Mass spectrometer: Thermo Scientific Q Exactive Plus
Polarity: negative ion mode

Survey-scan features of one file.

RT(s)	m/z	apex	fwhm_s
420	591.3236	2.6e5	3
420	292.0830	1.4e5	4
420	605.3030	3.3e5	3
420	246.0753	2.1e5	13
421	250.0336	1.7e5	4
421	251.0562	1.1e5	3
421	298.1298	9.9e4	3
421	264.9807	9.3e4	4
421	290.1037	9.0e4	3
421	358.1329	8.9e4	3
422	292.1193	5.2e5	3
422	351.1199	2.5e5	3
422	461.1852	1.1e5	3
422	364.1882	9.5e4	3
422	225.0770	8.8e4	4
422	112.9857	8.1e5	22
422	123.0452	1.1e5	4
423	229.1083	1.7e5	3
423	353.1357	6.0e5	4
423	336.1456	1.4e5	3
423	259.1554	8.7e4	4
424	373.1872	1.6e5	4
424	240.0753	1.3e5	9
424	299.1139	1.1e5	3
425	261.1347	3.6e5	3
425	610.3209	3.6e5	3
425	165.0485	1.7e5	9
425	358.1332	1.1e5	3
425	239.0564	8.9e4	3
426	89.0245	8.5e5	59
426	119.0502	8.1e5	8
426	264.0881	7.8e5	3
426	331.1191	6.8e5	3
426	233.0433	5.2e5	9
426	329.1357	2.1e5	20
426	165.0501	1.9e5	4
426	353.1010	1.8e5	3
426	165.0632	1.4e5	4
426	310.9864	1.3e5	5
426	688.3235	1.3e5	48
426	544.2603	1.1e5	3
426	327.0836	1.0e5	3
426	197.0934	3.2e5	3
426	408.1891	2.1e5	3
426	534.3052	1.1e5	4
427	283.1554	2.2e5	4
427	255.1354	9.5e4	5
427	559.2974	9.6e5	3
427	224.0567	2.8e5	3
428	530.2295	5.7e5	5
428	243.1241	1.4e5	5
428	573.2767	9.3e4	9
429	478.2199	2.0e5	8
429	203.1293	1.5e5	3
430	476.2010	1.0e5	3
430	400.2092	2.2e5	4
431	426.1782	1.6e5	3
432	244.0652	9.6e5	5
433	431.2225	6.7e5	3
433	635.3501	4.5e5	3
433	288.1280	1.5e5	3
433	652.3403	1.4e5	3
433	387.2327	9.2e4	3
433	275.1505	1.3e5	3
434	253.0722	3.4e5	3
434	649.3293	2.9e5	4
434	342.2401	1.6e5	3
434	164.0356	1.3e5	4
435	231.1240	5.2e5	3
435	268.1306	1.6e5	4
436	218.0859	8.0e5	4
436	531.2425	3.6e5	3
436	280.1193	9.2e4	3
437	286.0936	1.2e5	3
437	347.1715	1.1e5	9
437	273.1348	1.7e5	3
437	420.2145	1.0e5	3
438	669.2995	1.3e5	3
438	255.1242	2.2e5	3
439	335.1617	2.5e5	3
439	305.1511	2.2e5	3
439	333.0984	2.1e5	3
439	243.1241	2.0e5	4
439	171.0665	1.7e5	4
440	500.2730	1.8e5	4
440	603.3236	7.6e5	3
440	246.0753	5.5e5	9
440	361.2236	2.8e5	12
441	389.1245	1.0e5	3
442	363.1202	9.4e5	4
442	248.0931	8.1e5	4
442	298.0870	5.6e5	4
442	323.0677	5.2e5	3
442	217.1084	4.2e5	3
442	386.0634	1.4e5	4
442	385.1408	1.1e5	4
442	361.0829	1.1e5	4
443	615.2822	4.4e5	3
443	356.2196	8.7e4	4
443	231.1241	1.9e5	4
443	316.1670	2.7e5	3
445	385.0932	4.7e5	3
445	679.3761	7.2e5	3
445	696.3664	1.4e5	3
446	345.1348	1.2e5	3
447	693.3555	3.2e5	6
447	441.2359	1.0e5	3
447	737.3369	1.4e5	4
448	540.3044	5.5e5	3
448	467.1166	1.6e5	3
448	334.1776	1.1e5	3
449	269.1510	2.7e5	4
449	359.0744	9.0e4	3
449	409.1408	6.9e5	3
449	272.0544	4.5e5	4
449	303.0989	2.9e5	3
449	289.0445	2.5e5	4
449	158.0613	1.9e5	3
449	431.1226	1.6e5	3
449	359.2078	1.3e5	4
449	303.9917	1.0e5	3
450	373.1872	1.9e5	11
450	992.5705	1.6e5	5
450	471.2827	1.1e5	3
451	601.3572	1.7e5	3
452	241.1086	2.2e5	4
453	647.3499	6.8e5	3
453	292.1558	5.5e5	3
453	355.1514	3.0e5	3
453	288.1244	9.5e4	4
454	305.1510	4.5e5	4
454	317.1146	2.8e5	3
454	290.1401	2.4e5	3
454	267.0514	1.4e5	3
454	271.0762	1.1e5	3
454	306.1350	7.6e5	3
454	304.1194	1.4e5	3
454	153.0923	1.2e5	7
454	255.1353	1.1e5	4
454	520.1067	9.4e4	3
455	513.2836	2.5e5	3
455	359.1142	8.8e4	4
455	193.0509	3.1e5	4
455	424.1253	1.3e5	3
456	361.1298	7.5e5	3
457	723.4024	8.7e5	3
457	740.3927	1.6e5	3
457	226.0547	9.0e4	3
457	478.1981	8.0e5	3
457	487.2376	1.8e5	18
457	255.1242	1.8e5	4
457	374.1726	1.5e5	4
457	296.0965	9.5e4	4
458	256.0654	1.1e5	4
458	737.3820	2.8e5	6
459	385.0933	1.0e5	4
459	526.2412	3.9e5	3
460	295.1303	9.2e4	4
460	112.9857	8.0e5	38
460	599.3419	1.7e5	3
460	393.1824	1.1e5	4
461	327.1025	6.5e5	3
461	390.0982	1.6e5	3
461	427.2341	3.7e5	3
461	289.1661	1.3e5	3
461	444.2243	1.0e5	3
462	490.2777	5.3e5	4
462	297.0984	3.9e5	3
462	636.3734	1.9e5	3
464	691.3765	5.7e5	3
464	513.2839	2.6e5	3
464	259.1192	1.4e5	3
465	229.1085	6.3e5	3
465	335.1618	5.2e5	3
465	361.0935	3.2e5	3
465	245.1398	1.8e5	4
465	524.2078	1.1e5	4
466	435.1447	1.9e5	3
466	385.0934	1.1e5	3
467	387.2394	1.0e5	3
467	784.4421	1.5e5	3
468	319.1303	5.3e5	6
468	344.1718	9.3e4	3
469	781.4308	2.5e5	6
469	144.0456	2.3e5	2
469	567.1724	1.4e5	3
470	630.2960	1.2e5	3
470	310.1301	1.1e5	4
470	485.1717	1.1e5	3
470	120.0126	9.0e4	3
471	112.9857	7.9e5	3
471	494.1972	1.5e5	4
471	324.1205	9.3e4	3
472	343.1402	2.7e5	4
472	503.2802	2.0e5	3
472	209.0822	1.4e5	4
472	320.0779	8.8e4	3
473	367.2130	8.8e4	3
474	393.1825	1.2e5	4
474	404.2196	9.1e4	3
474	289.1661	3.3e5	3
475	735.4027	4.9e5	3
475	209.0459	1.6e5	3
475	447.2063	3.2e5	3
475	630.2962	9.2e4	3
476	567.3152	6.2e5	3
476	317.1146	9.2e4	7
476	294.1351	8.7e4	4
477	241.1085	5.1e5	3
477	269.1511	3.4e5	3
477	630.3121	1.3e5	2
477	89.0245	8.0e5	64
477	279.0911	2.1e5	3
477	331.1766	1.6e5	4
477	828.4694	1.4e5	3
477	485.1718	1.1e5	3
477	509.2193	9.3e4	3
478	112.9857	9.2e5	12
478	245.1397	1.2e5	4
478	120.0126	8.8e4	3
478	494.1971	1.4e5	3
478	287.1503	3.2e5	3
478	310.1300	1.3e5	5
479	825.4583	2.7e5	6
481	681.1677	1.4e5	3
482	404.2197	8.9e4	3
482	237.0624	7.0e5	3
482	238.0726	3.4e5	3
482	300.0581	1.5e5	3
482	418.2353	9.8e4	3
483	146.9661	3.8e5	35
483	447.2064	2.4e5	3
483	290.1039	1.9e5	4
483	415.1364	1.3e5	4
483	229.1449	9.4e4	4
483	197.0823	9.2e4	5
484	341.1246	3.9e5	4
484	195.0666	3.8e5	4
484	167.0716	4.0e5	4
485	779.4514	3.6e5	3
485	265.1198	2.0e5	3
486	257.1664	1.1e5	3
486	872.5221	1.2e5	3
487	145.0872	1.2e5	4
487	445.1907	1.5e5	3
487	556.2782	1.0e5	3
487	354.2403	9.3e4	3
488	406.1987	3.1e5	3
488	359.1256	1.1e5	3
489	869.5110	2.1e5	6
489	363.1091	1.3e5	3
489	323.1141	1.0e5	3
490	269.0459	3.7e5	4
490	319.1303	3.3e5	4
491	476.2616	2.1e5	3
491	375.2028	8.9e4	4
491	418.2351	1.0e5	4
492	486.2396	2.4e5	3
492	549.2357	1.0e5	3
493	359.1141	4.6e5	3
493	482.2625	2.7e5	3
493	266.1151	9.8e4	4
493	422.1098	8.9e4	3
493	257.1663	1.1e5	3
494	457.2097	4.9e5	8
494	823.4788	4.4e5	3
494	209.0797	3.6e5	4
494	125.0973	1.7e5	4
494	421.1508	9.5e4	3
495	529.3388	1.3e5	6
495	397.1760	1.1e5	3
495	916.5508	1.3e5	4
495	475.2202	1.2e5	11
496	303.1354	4.9e5	5
496	455.2515	4.6e5	3
496	518.2473	2.5e5	3
496	487.2377	2.1e5	4
496	259.1455	1.2e5	4
496	277.1561	9.2e4	3
496	428.1943	6.1e5	3
496	335.1618	5.6e5	3
497	361.1298	7.9e5	3
497	549.2572	3.4e5	3
497	255.1243	3.2e5	3
497	461.1857	2.4e5	3
497	424.1256	1.7e5	3
497	314.1404	2.9e5	3
497	913.5401	2.1e5	6
497	317.1035	1.2e5	3
497	280.1307	1.0e5	3
498	135.0454	2.4e5	5
498	231.1605	1.2e5	3
498	91.0554	1.2e5	5
498	203.0330	8.7e4	5
499	273.1713	2.7e5	6
499	239.1293	1.2e5	7
500	445.1906	5.0e5	3
500	473.2773	4.1e5	5
500	503.2802	1.9e5	3
500	355.1041	1.9e5	4
500	329.1035	9.5e4	4
501	486.2394	1.9e5	3
501	385.1509	3.5e5	3
501	238.0779	2.5e5	19
502	269.0460	6.9e5	4
502	492.1814	1.3e5	8
503	428.1942	5.7e5	4
503	867.5319	2.7e5	3
503	230.0826	1.1e5	4
503	943.5706	8.9e5	3
503	431.1564	1.7e5	4
503	960.5617	9.7e4	3
503	391.1334	9.2e4	3
503	544.3398	9.2e4	3
505	146.9661	4.4e5	21
505	355.1768	1.2e5	4
505	306.1199	1.2e5	8
506	405.1494	6.5e5	3
506	957.5506	1.8e5	6
507	545.2584	6.5e5	3
507	528.2681	4.2e5	3
507	295.0463	2.1e5	4
507	518.2392	1.0e5	4
507	486.2537	5.7e5	3
507	146.9661	4.7e5	2
507	417.1594	1.2e5	4
507	501.2645	1.2e5	3
507	431.2113	1.2e5	3
508	137.0246	9.5e4	5
508	259.1091	9.5e5	3
508	174.0563	1.0e5	4
508	389.1247	9.9e4	3
509	146.9661	5.4e5	2
509	273.1712	3.8e5	7
510	401.2186	3.0e5	4
510	259.1191	1.0e5	3
511	987.5989	8.2e5	3
511	911.5609	2.5e5	3
513	544.2594	1.1e5	3
513	112.9857	8.9e5	4
514	373.1874	1.2e5	17
514	445.1907	2.6e5	3
514	1001.5789	1.5e5	6
514	356.1179	1.3e5	3
514	485.2224	1.2e5	3
516	429.1772	3.1e5	3
516	466.2352	1.9e5	3
516	399.1302	1.7e5	4
518	443.1943	1.7e5	4
518	332.1411	9.5e4	3
518	316.1559	9.1e4	7
518	1031.6267	7.0e5	3
518	146.9662	4.5e5	5
518	387.1091	2.2e5	3
519	475.1826	3.1e5	4
519	955.5713	2.2e5	3
519	466.2928	1.7e5	4
520	361.1874	1.2e5	6
520	255.1143	1.0e5	4
520	267.1606	9.7e4	4
521	112.9857	9.5e5	6
521	389.1247	2.4e5	3
521	241.1085	1.2e5	4
521	375.2030	1.0e5	16
521	815.4163	1.9e5	6
522	200.1295	6.4e5	4
522	413.2008	5.2e5	3
522	343.2130	3.7e5	19
523	146.9661	4.5e5	5
523	315.1358	1.3e5	3
523	795.2228	1.3e5	3
524	568.2881	2.7e5	3
524	1045.6065	1.2e5	7
524	223.0979	1.2e5	3
524	825.2344	1.1e5	3
525	466.2350	2.8e5	3
525	155.1079	1.0e5	4
525	1075.6339	6.9e5	3
525	380.1467	4.5e5	3
525	385.1388	8.9e4	3
526	999.5989	2.0e5	3
526	549.2570	1.0e5	3
526	319.1667	4.5e5	5
526	365.1721	2.9e5	4
526	466.2927	1.8e5	3
526	301.1563	1.2e5	4
527	257.1664	3.2e5	4
527	314.1404	9.3e4	3
527	341.1181	5.9e5	3
527	401.2185	2.1e5	9
527	257.1400	2.0e5	3
527	404.1139	1.2e5	3
528	459.1701	5.7e5	3
528	146.9661	4.5e5	4
528	229.0815	1.8e5	3
528	385.0935	1.7e5	3
528	1089.6138	1.1e5	6
528	401.2010	1.0e5	3
529	345.1924	9.4e4	5
530	473.2034	3.0e5	3
